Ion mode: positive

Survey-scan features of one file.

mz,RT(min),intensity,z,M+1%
406.338,17.78,2.0e1,-,-
136.023,17.78,2.1e1,-,-
562.788,17.78,9.1e0,-,-
539.540,17.79,2.9e1,-,-
107.961,17.81,3.7e1,-,-
121.964,17.82,4.6e1,-,-
104.507,17.82,4.1e1,-,-
284.919,17.83,4.8e1,-,-
158.005,17.83,4.9e1,-,-
246.878,17.83,4.3e1,-,-
426.774,17.83,2.2e1,-,-
166.990,17.83,1.8e1,-,-
358.817,17.84,4.6e1,-,-
169.980,17.84,4.4e1,-,-
420.788,17.84,3.6e1,-,-
117.938,17.84,1.0e1,-,-
391.796,17.85,2.7e1,-,-
153.986,17.86,2.6e1,-,-
297.890,17.86,1.3e1,-,-
315.823,17.86,9.1e0,-,-
256.910,17.87,4.3e1,-,-
341.815,17.88,4.8e1,-,-
370.837,17.88,4.2e1,-,-
145.932,17.88,3.4e1,-,-
245.868,17.88,2.6e1,-,-
479.723,17.88,2.1e1,-,-
253.913,17.89,4.1e1,-,-
133.931,17.89,3.5e1,-,-
272.886,17.89,2.7e1,-,-
139.471,17.89,1.2e1,-,-
174.958,17.89,3.1e1,-,-
429.743,17.89,1.6e1,-,-
320.876,17.90,2.4e1,-,-
187.963,17.90,1.6e1,-,-
169.982,17.92,5.2e1,-,-
131.979,17.92,2.4e1,-,-
129.954,17.92,1.2e1,-,-
156.977,17.93,4.1e1,-,-
439.790,17.93,8.5e0,-,-
149.959,17.94,4.2e1,-,-
169.979,17.95,5.1e1,-,-
110.521,17.95,3.3e1,-,-
299.900,17.95,2.8e1,-,-
146.978,17.95,2.5e1,-,-
158.010,17.95,2.0e1,-,-
109.022,17.96,1.9e1,-,-
148.977,17.96,1.4e1,-,-
148.476,17.96,1.2e1,-,-
108.960,17.96,8.1e0,-,-
246.383,17.96,7.1e0,-,-
131.972,17.98,2.2e1,-,-
260.876,17.99,3.3e1,-,-
299.910,17.99,3.3e1,-,-
494.810,17.99,3.0e1,-,-
134.477,17.99,1.0e1,-,-
455.769,17.99,9.1e0,-,-
263.874,18.00,4.0e1,-,-
480.720,18.00,3.4e1,-,-
318.805,18.00,3.1e1,-,-
176.976,18.00,1.7e1,-,-
236.948,18.00,1.1e1,-,-
102.010,18.00,1.0e1,-,-
171.996,18.00,5.1e1,-,-
149.955,18.00,4.5e1,-,-
131.931,18.00,1.4e1,-,-
355.291,18.00,8.1e0,-,-
113.908,18.00,7.2e0,-,-
200.423,18.00,7.1e0,-,-
285.894,18.01,1.8e1,-,-
206.432,18.01,1.2e1,-,-
259.890,18.02,4.9e1,-,-
171.992,18.02,3.8e1,-,-
145.934,18.02,2.4e1,-,-
525.721,18.02,1.9e1,-,-
127.970,18.02,1.2e1,-,-
112.515,18.02,7.1e0,-,-
131.980,18.03,1.9e1,-,-
208.422,18.03,1.4e1,-,-
471.797,18.04,9.1e0,-,-
124.959,18.04,8.1e0,-,-
180.990,18.05,1.3e1,-,-
272.903,18.05,7.1e0,-,-
410.777,18.05,1.3e1,-,-
145.931,18.07,2.9e1,-,-
112.017,18.08,2.4e1,-,-
361.799,18.08,2.1e1,-,-
103.961,18.08,1.3e1,-,-
105.958,18.08,1.1e1,-,-
513.830,18.08,9.7e0,-,-
127.461,18.08,9.1e0,-,-
449.800,18.08,8.1e0,-,-
230.897,18.09,2.1e1,-,-
213.891,18.09,1.0e1,-,-
300.898,18.10,1.6e1,-,-
248.875,18.10,1.4e1,-,-
413.763,18.10,7.6e0,-,-
101.968,18.11,6.1e0,-,-
288.891,18.11,1.8e1,-,-
199.989,18.11,6.1e0,-,-
244.872,18.12,2.5e1,-,-
146.979,18.12,9.1e0,-,-
109.021,18.13,9.1e0,-,-
117.938,18.14,1.6e1,-,-
303.894,18.15,3.0e1,-,-
291.857,18.15,1.6e1,-,-
141.004,18.15,1.1e1,-,-
464.721,18.15,9.1e0,-,-
509.730,18.16,2.7e1,-,-
223.908,18.16,6.1e0,-,-
131.979,18.16,2.5e1,-,-
273.898,18.16,6.1e0,-,-
100.512,18.17,2.2e1,-,-
193.927,18.17,1.4e1,-,-
248.859,18.17,1.1e1,-,-
241.890,18.19,3.1e1,-,-
412.768,18.20,8.1e0,-,-
108.957,18.20,7.3e0,-,-
275.891,18.21,2.8e1,-,-
146.985,18.21,9.1e0,-,-
186.962,18.22,4.9e1,-,-
361.808,18.22,1.3e1,-,-
137.961,18.22,8.1e0,-,-
111.973,18.23,5.2e1,-,-
276.904,18.23,2.0e1,-,-
140.965,18.24,1.7e1,-,-
100.018,18.26,7.1e0,-,-
108.963,18.26,7.1e0,-,-
112.960,18.27,1.9e1,-,-
172.003,18.27,1.0e1,-,-
146.943,18.27,8.2e0,-,-
114.968,18.28,3.7e1,-,-
145.935,18.28,3.1e1,-,-
111.018,18.30,1.8e1,-,-
241.892,18.31,1.5e1,-,-
241.887,18.32,1.8e1,-,-
244.871,18.33,1.1e1,-,-
305.912,18.34,1.4e1,-,-
361.798,18.34,9.1e0,-,-
280.876,18.36,8.0e0,-,-
155.001,18.38,5.1e1,-,-
186.960,18.38,3.6e1,-,-
287.890,18.38,2.5e1,-,-
140.974,18.38,1.1e1,-,-
338.848,18.38,1.0e1,-,-
145.932,18.39,2.9e1,-,-
182.982,18.40,3.7e1,-,-
117.938,18.41,2.0e1,-,-
163.942,18.41,1.0e1,-,-
146.944,18.42,1.1e1,-,-
102.090,18.43,1.4e1,-,-
235.875,18.43,1.2e1,-,-
143.965,18.44,3.7e1,-,-
137.968,18.44,1.0e1,-,-
128.954,18.44,4.4e1,-,-
115.967,18.45,1.6e1,-,-
112.964,18.45,1.5e1,-,-
258.889,18.48,4.3e1,-,-
126.969,18.48,9.9e0,-,-
305.911,18.49,8.3e0,-,-
145.936,18.49,2.8e1,-,-
185.992,18.51,1.7e1,-,-
100.936,18.51,9.1e0,-,-
131.935,18.51,7.1e0,-,-
107.951,18.52,8.1e0,-,-
139.967,18.53,4.2e1,-,-
159.973,18.53,3.4e1,-,-
146.940,18.54,1.3e1,-,-
144.962,18.55,7.5e0,-,-
114.971,18.56,2.1e1,-,-
115.975,18.56,1.3e1,-,-
107.954,18.56,9.7e0,-,-
140.969,18.57,1.1e1,-,-
100.937,18.57,1.0e1,-,-
262.867,18.57,9.1e0,-,-
101.968,18.58,6.1e0,-,-
263.864,18.59,1.6e1,-,-
101.963,18.59,6.1e0,-,-
156.974,18.60,1.1e1,-,-
107.072,18.60,7.1e0,-,-
246.870,18.61,3.3e1,-,-
143.962,18.62,3.8e1,-,-
128.957,18.62,3.2e1,-,-
186.960,18.64,3.0e1,-,-
100.935,18.64,1.2e1,-,-
160.994,18.64,1.1e1,-,-
304.881,18.64,7.1e0,-,-
158.005,18.64,6.6e0,-,-
118.944,18.65,4.7e1,-,-
182.975,18.65,2.8e1,-,-
146.943,18.65,1.8e1,-,-
263.874,18.68,1.5e1,-,-
128.952,18.69,2.7e1,-,-
158.000,18.70,8.1e0,-,-
408.786,18.71,1.4e1,-,-
258.888,18.72,2.4e1,-,-
263.868,18.72,1.6e1,-,-
241.892,18.72,1.4e1,-,-
135.948,18.73,2.9e1,-,-
114.972,18.73,1.2e1,-,-
145.934,18.75,3.5e1,-,-
117.938,18.75,2.9e1,-,-
186.965,18.75,2.2e1,-,-
246.868,18.77,2.4e1,-,-
128.956,18.78,2.4e1,-,-
100.936,18.78,1.2e1,-,-
140.963,18.78,7.1e0,-,-
143.963,18.79,3.3e1,-,-
146.942,18.79,2.0e1,-,-
102.093,18.79,1.3e1,-,-
154.965,18.79,1.0e1,-,-
184.993,18.79,8.1e0,-,-
139.970,18.80,3.1e1,-,-
160.991,18.80,1.3e1,-,-
100.933,18.81,1.5e1,-,-
158.963,18.82,5.2e1,-,-
159.972,18.82,2.5e1,-,-
135.946,18.82,2.2e1,-,-
114.077,18.82,7.1e0,-,-
111.971,18.86,6.1e0,-,-
115.976,18.87,7.2e0,-,-
142.966,18.87,3.0e1,-,-
114.967,18.87,1.7e1,-,-
241.892,18.87,1.1e1,-,-
163.097,18.89,7.1e0,-,-
118.944,18.90,4.3e1,-,-
135.952,18.90,3.0e1,-,-
144.956,18.90,7.1e0,-,-
154.967,18.92,8.4e0,-,-
101.969,18.92,6.1e0,-,-
143.964,18.97,3.4e1,-,-
139.969,18.97,2.4e1,-,-
146.940,18.97,1.9e1,-,-
262.853,18.98,7.8e0,-,-
128.952,19.00,2.2e1,-,-
145.936,19.01,3.3e1,-,-
142.966,19.01,2.3e1,-,-
139.964,19.02,2.7e1,-,-
107.954,19.02,1.9e1,-,-
159.969,19.02,1.6e1,-,-
263.872,19.03,1.0e1,-,-
220.054,19.03,6.1e0,-,-
102.087,19.05,8.1e0,-,-
118.946,19.06,4.8e1,-,-
155.006,19.06,2.0e1,-,-
106.991,19.06,6.9e0,-,-
130.970,19.07,2.6e1,-,-
135.947,19.10,3.3e1,-,-
142.965,19.10,2.6e1,-,-
163.946,19.10,1.6e1,-,-
106.996,19.10,7.6e0,-,-
145.936,19.12,3.9e1,-,-
114.971,19.12,1.2e1,-,-
144.965,19.12,8.1e0,-,-
158.963,19.13,4.1e1,-,-
118.945,19.14,4.5e1,-,-
128.956,19.14,2.3e1,-,-
142.968,19.15,1.8e1,-,-
185.983,19.15,1.3e1,-,-
102.094,19.15,1.1e1,-,-
145.930,19.16,2.8e1,-,-
142.963,19.16,2.1e1,-,-
241.890,19.16,1.0e1,-,-
246.869,19.20,7.4e0,-,-
102.094,19.21,1.7e1,-,-
201.016,19.27,1.3e1,-,-
100.933,19.27,8.1e0,-,-
107.949,19.28,8.1e0,-,-
102.091,19.29,1.7e1,-,-
142.964,19.30,2.6e1,-,-
160.991,19.30,1.4e1,-,-
139.969,19.31,1.9e1,-,-
118.946,19.33,3.8e1,-,-
159.970,19.35,1.6e1,-,-
139.964,19.37,2.1e1,-,-
163.943,19.38,1.3e1,-,-
143.961,19.41,2.4e1,-,-
107.950,19.42,1.3e1,-,-
100.934,19.44,8.1e0,-,-
